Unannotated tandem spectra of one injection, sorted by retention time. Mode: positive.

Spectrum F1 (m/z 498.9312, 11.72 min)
[226.9507,1000]
[455.3143,154]
[362.9313,135]
[463.7777,128]
[294.9387,127]
[158.9628,103]
[496.2887,92]
[497.2545,84]
[496.5706,77]
[171.0721,71]

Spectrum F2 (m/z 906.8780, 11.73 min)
[226.9509,1000]
[362.9228,437]
[903.5649,312]
[634.8781,227]
[158.9610,225]
[770.8599,193]
[702.8657,174]
[566.8966,163]
[430.9108,153]
[605.8950,134]

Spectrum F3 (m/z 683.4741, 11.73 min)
[226.9539,1000]
[158.9659,764]
[681.4651,583]
[681.3704,575]
[613.3335,535]
[681.3884,441]
[679.5851,417]
[147.1119,410]
[618.6308,410]
[517.0757,386]

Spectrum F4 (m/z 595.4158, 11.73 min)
[525.2842,1000]
[362.9290,714]
[158.9625,487]
[226.9516,481]
[593.3388,373]
[509.2637,368]
[553.3422,346]
[90.9752,330]
[326.0634,292]
[54.0044,281]

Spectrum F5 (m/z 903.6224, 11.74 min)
[226.9504,1000]
[362.9252,319]
[770.8549,267]
[634.8741,243]
[158.9639,198]
[430.9163,167]
[294.9430,138]
[483.3455,134]
[469.3198,127]
[354.9029,107]

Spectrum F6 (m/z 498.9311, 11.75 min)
[226.9510,1000]
[362.9256,165]
[158.9653,141]
[455.3165,139]
[294.9390,137]
[363.9339,101]
[497.2484,89]
[497.3185,62]
[463.2787,61]
[254.2919,59]

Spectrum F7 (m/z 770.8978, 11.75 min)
[226.9514,1000]
[158.9642,425]
[498.9004,374]
[566.8886,299]
[362.9301,230]
[430.9121,208]
[634.8799,161]
[499.8954,99]
[567.9077,90]
[265.9606,82]

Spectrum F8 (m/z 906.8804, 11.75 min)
[226.9507,1000]
[362.9258,583]
[770.8535,465]
[903.5745,392]
[634.8745,295]
[430.9154,282]
[498.9039,279]
[904.5660,244]
[702.8675,201]
[158.9625,187]

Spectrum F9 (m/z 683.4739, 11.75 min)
[613.3367,1000]
[226.9496,872]
[362.9225,702]
[294.9447,659]
[681.5584,564]
[215.9364,543]
[381.1945,500]
[463.1356,500]
[359.1369,468]
[327.0634,457]

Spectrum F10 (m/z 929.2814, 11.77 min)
[226.9544,1000]
[362.9248,799]
[356.0654,750]
[371.1060,667]
[355.0702,556]
[373.0964,521]
[372.1034,486]
[430.9161,472]
[903.5579,438]
[125.1390,430]

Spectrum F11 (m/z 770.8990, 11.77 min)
[226.9526,1000]
[362.9242,311]
[430.9151,303]
[498.9054,271]
[634.8737,187]
[265.9723,159]
[702.8701,139]
[566.8868,132]
[767.6846,115]
[158.9624,99]

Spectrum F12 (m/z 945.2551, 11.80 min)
[226.9515,1000]
[265.9608,563]
[541.1194,405]
[430.9120,395]
[200.9591,369]
[742.8624,363]
[401.9319,353]
[943.6564,347]
[541.2938,331]
[404.9091,321]

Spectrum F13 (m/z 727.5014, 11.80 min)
[686.4403,1000]
[685.4346,809]
[226.9496,751]
[197.9769,592]
[657.3647,420]
[537.2781,408]
[725.4415,408]
[216.9269,344]
[687.4753,331]
[252.9952,325]

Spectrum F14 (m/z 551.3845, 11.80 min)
[481.2594,1000]
[548.3620,255]
[486.2807,230]
[548.5651,230]
[157.0815,226]
[282.3152,218]
[484.3484,206]
[425.2126,202]
[526.2925,198]
[482.2657,193]

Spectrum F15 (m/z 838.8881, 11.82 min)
[226.9514,1000]
[702.8643,378]
[430.9124,182]
[771.4883,174]
[634.8670,167]
[566.8890,166]
[158.9647,161]
[265.9615,146]
[294.9413,129]
[498.8954,107]

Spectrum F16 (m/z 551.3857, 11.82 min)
[481.2673,1000]
[548.5711,735]
[235.1840,384]
[254.2828,384]
[218.0787,377]
[228.2325,358]
[549.6169,358]
[371.2204,338]
[469.9069,338]
[159.9651,324]

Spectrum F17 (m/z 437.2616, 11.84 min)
[139.0811,1000]
[290.1607,930]
[355.1072,912]
[270.3134,895]
[300.9570,807]
[233.1196,754]
[252.8757,754]
[435.3026,754]
[215.2552,719]
[410.8286,719]

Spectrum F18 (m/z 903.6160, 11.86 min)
[226.9507,1000]
[634.8729,322]
[702.8644,320]
[158.9632,280]
[362.9265,224]
[566.8964,209]
[430.9141,184]
[770.8498,169]
[537.2567,162]
[294.9406,145]

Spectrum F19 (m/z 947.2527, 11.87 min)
[945.1967,1000]
[226.9528,289]
[265.9619,280]
[158.9633,166]
[809.8563,152]
[401.9350,148]
[268.9669,134]
[175.0376,127]
[465.2479,123]
[515.8672,118]

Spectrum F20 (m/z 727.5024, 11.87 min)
[686.4390,1000]
[685.4297,957]
[252.8800,619]
[226.9497,463]
[725.4604,381]
[265.9611,375]
[455.2849,344]
[317.9324,331]
[362.9282,319]
[420.9000,313]

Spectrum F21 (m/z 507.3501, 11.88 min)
[437.2358,1000]
[441.3067,721]
[421.2173,636]
[197.9823,568]
[381.1844,534]
[226.9505,517]
[504.5104,491]
[331.1598,458]
[158.9699,449]
[282.3096,415]

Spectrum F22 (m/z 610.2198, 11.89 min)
[355.0693,1000]
[356.0701,437]
[221.0845,432]
[281.0559,377]
[207.0319,232]
[608.6652,222]
[357.0728,219]
[299.0604,212]
[239.0969,201]
[371.1006,193]

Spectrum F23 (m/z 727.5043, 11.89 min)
[226.9516,1000]
[686.4387,933]
[685.4286,792]
[388.8439,526]
[158.9724,437]
[227.9501,430]
[311.2512,430]
[473.2785,422]
[540.9598,415]
[658.3609,415]

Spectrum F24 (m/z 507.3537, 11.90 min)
[437.2316,1000]
[254.2856,678]
[505.5262,603]
[438.2411,452]
[504.5196,445]
[304.9719,377]
[166.0136,356]
[183.1001,356]
[256.2527,342]
[504.8222,336]

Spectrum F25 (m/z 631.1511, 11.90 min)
[362.9252,1000]
[158.9627,970]
[226.9519,940]
[430.9154,923]
[498.9034,321]
[268.9668,206]
[347.1179,206]
[159.9625,196]
[629.3463,196]
[407.2142,193]

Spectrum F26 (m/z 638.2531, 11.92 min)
[226.9515,1000]
[635.1127,587]
[430.9104,584]
[362.9243,577]
[283.2640,492]
[158.9651,350]
[311.2935,277]
[569.3141,258]
[271.1514,219]
[294.9357,213]

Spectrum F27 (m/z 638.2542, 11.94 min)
[362.9277,1000]
[226.9525,439]
[430.9109,410]
[635.1099,354]
[636.1074,291]
[569.3134,219]
[364.9292,202]
[566.8813,163]
[294.9413,157]
[310.3080,150]

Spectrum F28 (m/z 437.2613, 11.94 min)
[434.2870,1000]
[184.8870,958]
[435.2971,758]
[434.2590,621]
[371.1824,516]
[180.1077,484]
[227.1217,463]
[253.8728,463]
[305.1671,463]
[435.1403,453]

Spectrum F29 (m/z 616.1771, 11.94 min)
[613.1826,1000]
[614.1834,756]
[357.0680,646]
[358.0695,641]
[223.0835,488]
[613.3398,397]
[355.0691,332]
[283.0493,261]
[281.0500,258]
[282.0454,257]

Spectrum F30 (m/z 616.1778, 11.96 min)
[613.1841,1000]
[614.1801,534]
[357.0682,518]
[358.0687,472]
[613.3415,239]
[355.0702,193]
[223.0816,174]
[356.0720,161]
[359.0650,140]
[301.0559,130]

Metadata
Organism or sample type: Cyanobacteria
MS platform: maXis
Preparation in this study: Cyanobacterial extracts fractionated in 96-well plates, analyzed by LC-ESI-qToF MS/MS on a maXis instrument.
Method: LC-ESI-qToF MS/MS, maXis
Dataset: Cyanobacteria
